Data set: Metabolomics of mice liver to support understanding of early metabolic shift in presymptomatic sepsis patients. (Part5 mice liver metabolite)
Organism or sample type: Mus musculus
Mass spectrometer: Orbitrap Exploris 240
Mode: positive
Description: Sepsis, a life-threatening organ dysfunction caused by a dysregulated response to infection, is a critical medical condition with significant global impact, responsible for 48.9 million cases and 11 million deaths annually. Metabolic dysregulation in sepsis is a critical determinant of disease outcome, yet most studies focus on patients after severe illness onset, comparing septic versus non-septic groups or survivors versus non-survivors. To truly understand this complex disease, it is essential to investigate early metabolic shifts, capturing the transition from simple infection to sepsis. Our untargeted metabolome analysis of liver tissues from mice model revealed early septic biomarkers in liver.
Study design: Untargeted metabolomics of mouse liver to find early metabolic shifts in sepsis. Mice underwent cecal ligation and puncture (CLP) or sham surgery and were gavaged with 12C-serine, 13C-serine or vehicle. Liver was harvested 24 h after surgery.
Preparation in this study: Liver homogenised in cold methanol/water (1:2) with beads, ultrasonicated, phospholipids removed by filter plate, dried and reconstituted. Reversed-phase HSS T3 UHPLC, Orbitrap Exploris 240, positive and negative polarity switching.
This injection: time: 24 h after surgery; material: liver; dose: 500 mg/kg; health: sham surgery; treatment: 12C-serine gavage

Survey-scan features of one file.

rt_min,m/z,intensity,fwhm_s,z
5.52,401.185,4.5e5,3,-
5.52,667.334,4.4e5,3,-
5.52,156.104,4.1e5,3,-
5.52,543.799,3.9e5,3,2
5.52,484.756,3.9e5,3,2
5.52,137.087,3.7e5,3,-
5.52,303.166,3.7e5,3,-
5.52,126.118,3.6e5,3,-
5.52,175.134,2.9e5,3,-
5.52,138.093,2.6e5,3,-
5.52,542.846,1.9e5,3,2
5.52,664.172,1.8e5,3,-
5.52,214.119,1.7e5,3,-
5.53,276.155,1.2e6,3,-
5.53,104.053,1.1e6,3,-
5.53,502.262,8.7e5,3,-
5.53,187.108,6.2e5,3,-
5.53,570.373,3.1e5,2,2
5.53,380.584,2.2e5,2,-
5.53,456.293,1.8e5,4,-
5.53,159.113,1.4e5,3,-
5.54,360.214,9.8e5,3,2
5.54,529.832,8.2e5,3,2
5.54,298.137,6.8e5,3,-
5.54,606.328,2.8e5,3,2
5.54,544.769,2.3e5,3,-
5.54,100.076,2.2e5,20,-
5.54,689.347,1.5e5,3,1
5.54,348.176,1.4e5,3,-
5.55,233.150,1.5e6,3,1
5.55,307.709,1.3e6,3,2
5.55,251.106,9.9e5,3,-
5.55,215.139,8.9e5,8,1
5.55,171.113,4.5e5,3,-
5.55,280.669,4.4e5,3,2
5.55,667.840,4.2e5,5,2
5.55,395.229,3.3e5,3,-
5.55,710.850,3.0e5,3,2
5.55,130.086,2.9e5,4,-
5.55,134.081,2.4e5,3,-
5.55,389.252,2.3e5,3,-
5.55,334.186,2.2e5,3,-
5.55,474.304,1.9e5,3,-
5.55,268.127,1.8e5,3,-
5.55,446.598,1.7e5,3,3
5.55,669.393,1.7e5,3,2
5.56,149.060,1.2e6,3,1
5.56,131.049,8.5e5,3,-
5.56,266.011,8.1e5,3,1
5.56,385.085,5.9e5,3,-
5.56,421.256,4.4e5,3,-
5.56,542.275,3.8e5,3,2
5.56,331.234,3.7e5,3,-
5.56,103.054,3.4e5,3,-
5.56,317.182,3.2e5,3,-
5.56,246.145,3.0e5,3,-
5.56,352.214,2.8e5,3,-
5.56,549.155,2.7e5,3,-
5.56,407.209,2.4e5,3,-
5.56,157.097,2.2e5,3,-
5.56,209.102,1.9e5,5,-
5.56,682.374,1.6e5,3,-
5.56,107.049,1.6e5,3,-
5.57,485.308,1.5e6,3,1
5.57,369.175,1.5e6,3,1
5.57,349.154,6.2e5,3,-
5.57,247.111,2.6e5,19,-
5.57,650.398,2.4e5,2,-
5.57,487.257,2.1e5,4,2
5.58,437.214,6.0e5,3,2
5.58,373.256,4.7e5,3,-
5.58,271.109,3.5e5,3,-
5.58,150.058,2.9e5,3,-
5.58,208.133,2.2e5,5,-
5.58,243.158,2.2e5,4,-
5.60,381.177,2.9e5,3,-
5.60,204.087,2.2e5,2,-
5.60,384.772,2.1e5,3,-
5.60,361.208,2.0e5,3,-
5.60,555.307,1.5e5,3,-
5.60,429.744,1.4e5,3,-
5.61,508.261,6.1e5,3,2
5.61,310.174,5.2e5,3,-
5.61,643.391,5.2e5,3,2
5.61,568.297,5.2e5,3,2
5.61,401.232,3.4e5,3,-
5.61,429.263,3.3e5,3,3
5.61,311.669,1.8e5,3,-
5.62,213.160,7.4e5,3,-
5.62,282.142,5.4e5,3,-
5.62,409.245,3.4e5,3,-
5.62,359.104,3.1e5,3,-
5.62,423.235,3.1e5,3,-
5.62,416.262,2.5e5,3,-
5.62,242.150,2.2e5,3,-
5.62,451.267,2.1e5,3,-
5.62,222.149,2.0e5,3,-
5.62,542.330,1.8e5,3,-
5.63,522.304,1.4e6,3,1
5.63,321.099,1.2e6,3,2
5.63,376.263,1.2e6,3,2
5.63,485.359,1.1e6,3,1
5.63,203.139,1.0e6,3,-
5.63,328.094,8.4e5,3,1
5.63,311.687,5.7e5,3,2
5.63,357.866,4.8e5,3,3
5.63,338.859,4.8e5,3,3
5.63,283.129,4.2e5,3,-
5.63,261.655,4.2e5,3,-
5.63,641.191,3.9e5,3,-
5.63,536.295,2.7e5,3,2
5.63,402.271,2.1e5,3,-
5.63,402.235,1.6e5,3,-
5.63,507.786,1.6e5,3,2
5.63,486.759,1.6e5,3,-
5.63,396.215,1.5e5,3,-
5.63,318.673,1.4e5,3,-
5.64,316.212,7.1e5,3,1
5.64,290.171,4.4e5,3,-
5.64,581.802,2.8e5,3,-
5.64,489.257,1.5e5,3,-
5.65,275.100,1.4e6,3,1
5.65,302.196,1.0e6,3,1
5.65,399.266,7.3e5,3,2
5.65,136.076,6.9e5,3,-
5.65,530.265,2.8e5,5,2
5.65,291.074,2.6e5,3,-
5.65,418.266,2.0e5,3,-
5.65,702.853,1.9e5,3,2
5.65,236.092,1.9e5,3,-
5.66,465.743,3.9e5,3,2
5.66,331.234,3.5e5,3,-
5.66,599.321,1.7e5,3,-
5.66,324.191,1.6e5,3,-
5.66,417.246,1.5e5,3,-
5.67,89.060,7.8e5,3,-
5.67,133.086,6.3e5,3,-
5.67,390.187,4.8e5,3,-
5.67,217.105,3.4e5,3,-
5.67,334.186,3.1e5,3,-
5.67,319.140,2.7e5,3,-
5.67,177.112,2.4e5,3,-
5.67,625.318,2.2e5,3,2
5.67,271.660,1.8e5,3,-
5.67,379.209,1.7e5,3,-
5.67,274.176,1.7e5,3,-
5.67,303.132,1.6e5,3,-
5.67,325.677,1.5e5,3,-
5.69,549.781,6.2e5,3,2
5.69,382.245,6.2e5,3,-
5.69,401.287,5.1e5,3,-
5.69,241.116,4.1e5,3,-
5.69,346.137,3.9e5,3,-
5.69,359.240,3.9e5,3,-
5.69,558.361,3.4e5,3,-
5.69,132.102,2.8e5,7,-
5.69,173.128,2.4e5,3,-
5.69,449.790,2.4e5,3,2
5.69,247.129,2.2e5,3,-
5.69,201.123,2.0e5,3,-
5.69,576.298,1.8e5,3,-
5.69,314.115,1.6e5,3,-
5.69,514.263,1.5e5,3,-
5.70,292.133,1.6e6,3,1
5.70,324.155,1.3e6,3,1
5.70,513.303,9.7e5,3,1
5.70,444.293,6.3e5,3,1
5.70,377.146,5.4e5,3,1
5.70,137.046,4.3e5,3,-
5.70,251.077,4.2e5,3,-
5.70,549.234,3.7e5,3,-
5.70,494.261,3.2e5,3,1
5.70,480.714,3.0e5,3,-
5.70,418.907,2.1e5,3,3
5.70,273.059,2.0e5,3,-
5.70,331.192,1.9e5,3,-
5.70,395.236,1.8e5,3,-
5.71,252.158,6.5e5,3,1
5.71,505.611,2.1e5,3,3
5.71,537.817,1.8e5,3,-
5.71,468.245,1.5e5,4,2
5.72,233.150,5.2e5,3,-
5.72,616.322,5.0e5,3,3
5.73,229.118,6.6e5,3,1
5.73,421.275,6.3e5,3,3
5.73,268.127,5.5e5,3,-
5.73,72.081,5.2e5,3,-
5.73,225.121,4.5e5,3,-
5.73,631.409,3.8e5,3,2
5.73,406.274,3.0e5,3,-
5.73,228.134,2.4e5,3,-
5.73,104.071,2.4e5,3,-
5.73,546.794,2.0e5,5,2
5.73,385.256,1.8e5,3,-
5.74,413.607,1.5e6,3,3
5.74,331.234,7.2e5,3,-
5.74,619.907,6.7e5,3,2
5.74,373.281,5.9e5,5,1
5.74,317.161,4.4e5,3,-
5.74,574.311,3.1e5,3,2
5.74,522.666,2.2e5,3,3
5.74,354.079,1.8e5,3,-
5.74,421.256,1.7e5,3,-
5.74,431.248,1.6e5,3,1
5.75,384.772,1.2e6,3,2
5.75,369.219,1.1e6,3,2
5.75,357.747,9.5e5,3,2
5.75,460.217,8.5e5,3,2
5.75,365.182,6.6e5,3,2
5.75,286.176,4.4e5,5,-
5.75,256.850,3.3e5,3,3
5.75,300.202,2.8e5,3,-
5.75,345.250,2.5e5,3,-
5.76,494.264,5.8e5,3,2
5.76,505.256,3.8e5,3,2
5.76,162.076,2.8e5,3,-
5.76,421.923,2.7e5,3,3
5.76,275.124,2.4e5,3,-
5.76,457.241,2.3e5,3,-
5.76,632.380,1.8e5,3,2
5.76,552.965,1.7e5,3,3
5.78,281.150,1.5e6,3,1
5.78,302.160,1.1e6,3,-
5.78,459.293,4.8e5,3,-
5.78,473.308,4.1e5,3,-
5.78,279.134,3.9e5,5,-
5.78,90.055,3.8e5,2,-
5.78,273.174,3.6e5,3,-
5.78,545.341,3.6e5,3,-
5.78,359.241,2.3e5,3,-
5.78,283.126,2.1e5,3,-
5.78,366.219,2.1e5,7,2
5.79,243.134,1.5e6,3,1
5.79,242.150,1.4e6,3,-
5.79,595.353,1.4e6,3,2
5.79,446.272,8.6e5,3,1
5.79,282.142,6.5e5,5,1
5.79,360.213,6.4e5,3,1
5.79,423.224,5.2e5,3,-
5.79,401.287,4.4e5,3,-
5.79,258.074,4.2e5,3,-
5.79,397.238,3.8e5,3,3
5.79,430.302,3.6e5,3,-
5.79,372.722,3.6e5,3,2
5.79,292.131,3.3e5,3,-
5.79,350.153,3.2e5,3,-
5.79,592.619,2.7e5,3,3
5.79,358.161,2.0e5,3,-
5.79,393.225,1.6e5,3,-
5.80,202.107,1.3e6,3,1
5.80,240.079,4.5e5,3,-
5.80,269.160,4.5e5,5,1
5.80,184.097,4.3e5,3,-
5.80,415.737,3.3e5,3,2
5.80,259.105,3.1e5,3,-
5.80,333.156,2.6e5,3,-
5.80,352.187,2.4e5,3,-
5.80,598.308,2.0e5,3,2
5.80,444.246,2.0e5,3,-
5.80,424.699,1.8e5,3,-
5.80,591.299,1.8e5,3,-
5.81,249.127,1.6e6,3,1
5.81,501.754,4.0e5,5,2
5.81,419.734,3.3e5,3,2
5.81,382.197,2.7e5,3,-
5.81,384.115,2.4e5,3,-
5.81,415.208,2.2e5,3,-
5.82,136.076,7.3e5,3,-
5.82,218.079,6.2e5,3,-
5.82,137.060,3.5e5,3,-
5.82,331.198,3.5e5,3,-
5.82,272.202,3.2e5,3,-
5.82,429.725,3.0e5,3,2
5.82,311.160,1.9e5,3,-
5.82,350.174,1.9e5,3,-
5.82,542.337,1.6e5,3,-
5.82,437.251,1.5e5,3,-
5.83,265.122,8.9e5,3,-
5.83,221.170,4.8e5,3,-
5.83,297.145,3.1e5,3,-
5.83,288.192,2.8e5,5,-
5.83,340.150,2.2e5,3,-
5.83,611.329,2.2e5,3,-
5.83,362.132,2.1e5,3,-
5.83,543.825,2.0e5,3,2
5.83,652.855,1.6e5,3,-
5.83,365.234,1.5e5,3,-
5.84,189.123,1.4e6,3,1
5.84,458.309,1.1e6,3,1
5.84,247.129,1.0e6,3,1
5.84,143.118,4.0e5,3,-
5.84,254.094,3.8e5,3,-
5.84,396.209,3.4e5,2,3
5.84,468.730,2.5e5,3,-
5.84,593.809,2.3e5,3,-
5.84,206.139,2.3e5,5,-
5.84,211.105,1.9e5,3,-
5.84,373.280,1.7e5,3,-
5.84,471.256,1.6e5,3,-
5.85,425.214,1.1e6,3,2
5.85,120.081,7.0e5,6,1
5.85,409.748,5.9e5,3,2
5.85,477.235,5.9e5,4,1
5.85,501.315,5.9e5,3,-
5.85,300.155,4.0e5,3,-
5.85,523.257,3.8e5,2,-
5.85,104.071,3.6e5,3,-
5.85,116.071,3.3e5,27,-
5.85,245.090,2.9e5,3,-
5.85,373.256,1.9e5,4,-
5.87,225.121,1.3e6,3,1
5.87,373.244,1.2e6,3,1
5.87,157.133,6.0e5,3,-
5.87,274.176,3.6e5,3,-
5.87,185.128,3.5e5,3,-
5.87,431.213,3.3e5,3,-
5.87,405.271,3.2e5,4,-
5.87,437.286,2.5e5,3,3
5.87,382.245,2.0e5,3,-
5.87,395.227,1.9e5,3,-
5.87,416.287,1.9e5,3,-
5.87,423.235,1.8e5,3,-
5.87,303.064,1.5e5,3,-
5.88,536.840,5.8e5,3,2
5.88,401.287,3.5e5,4,1
5.88,358.229,3.4e5,3,3
5.88,550.807,2.5e5,3,2
5.88,672.315,1.6e5,3,-
5.88,450.246,1.6e5,3,-
5.89,312.153,1.6e6,3,-
5.89,384.772,1.5e6,3,2
5.89,255.131,1.0e6,3,-
5.89,306.145,5.6e5,3,-
5.89,300.217,4.4e5,3,-
5.89,215.139,4.2e5,3,-
5.89,567.009,3.7e5,3,3
5.89,626.914,3.1e5,2,2
5.89,201.123,2.8e5,5,-
5.89,513.303,2.6e5,4,1
5.89,508.255,2.5e5,3,-
5.89,556.345,2.3e5,3,-
5.89,502.298,2.3e5,3,-
5.89,425.759,2.2e5,3,-
5.89,187.144,2.0e5,3,-
5.89,599.830,2.0e5,3,2
5.89,761.879,1.8e5,3,-
5.89,328.127,1.6e5,3,-
5.89,389.239,1.6e5,3,-
5.89,361.185,1.6e5,3,-
5.89,408.919,1.5e5,3,3
5.89,333.075,1.5e5,3,-
5.90,418.279,7.7e5,3,3
5.90,444.222,7.2e5,3,2
5.90,364.719,5.0e5,3,2
5.90,256.850,4.7e5,3,-
5.90,359.229,2.4e5,3,-
5.90,589.259,2.2e5,3,-
5.90,692.373,2.0e5,3,1
5.90,442.302,1.8e5,3,-
5.91,347.192,1.4e6,3,1
5.91,369.174,1.2e6,3,-
5.91,281.099,8.8e5,3,-
5.91,333.192,5.8e5,3,1
5.91,331.198,4.4e5,3,-
5.91,269.159,3.5e5,3,-
5.91,482.245,2.4e5,5,2
5.91,516.212,2.1e5,4,-
5.91,565.335,2.0e5,3,-
5.91,318.202,1.8e5,3,-
5.91,353.180,1.7e5,3,-
5.91,393.212,1.5e5,3,-
5.92,314.716,1.0e6,3,2
5.92,437.251,8.1e5,3,1
5.92,253.128,6.3e5,3,-
5.92,607.854,2.8e5,3,2
5.92,373.281,2.7e5,4,1
5.92,350.171,2.7e5,3,-
5.92,425.743,2.3e5,3,-
5.92,405.572,1.7e5,3,3
5.92,270.155,1.6e5,3,-
5.92,437.203,1.5e5,6,-
5.93,242.666,4.8e5,3,-
5.93,487.782,4.2e5,3,2
5.93,276.181,4.0e5,3,-
5.93,462.933,2.8e5,3,3
5.93,693.897,2.7e5,3,2
5.93,509.954,2.7e5,3,-
5.93,605.270,2.4e5,2,-
5.93,258.170,2.0e5,3,-
5.93,304.186,1.9e5,5,-
5.93,429.249,1.5e5,3,-
5.93,499.251,1.5e5,2,-
5.94,344.211,1.4e6,3,2
5.94,159.102,3.1e5,3,-
5.94,597.291,2.8e5,3,-
5.94,475.251,2.3e5,3,-
5.94,327.181,2.2e5,3,-
5.94,548.634,2.1e5,3,-
5.94,427.139,1.9e5,3,-
5.94,360.213,1.4e5,3,-
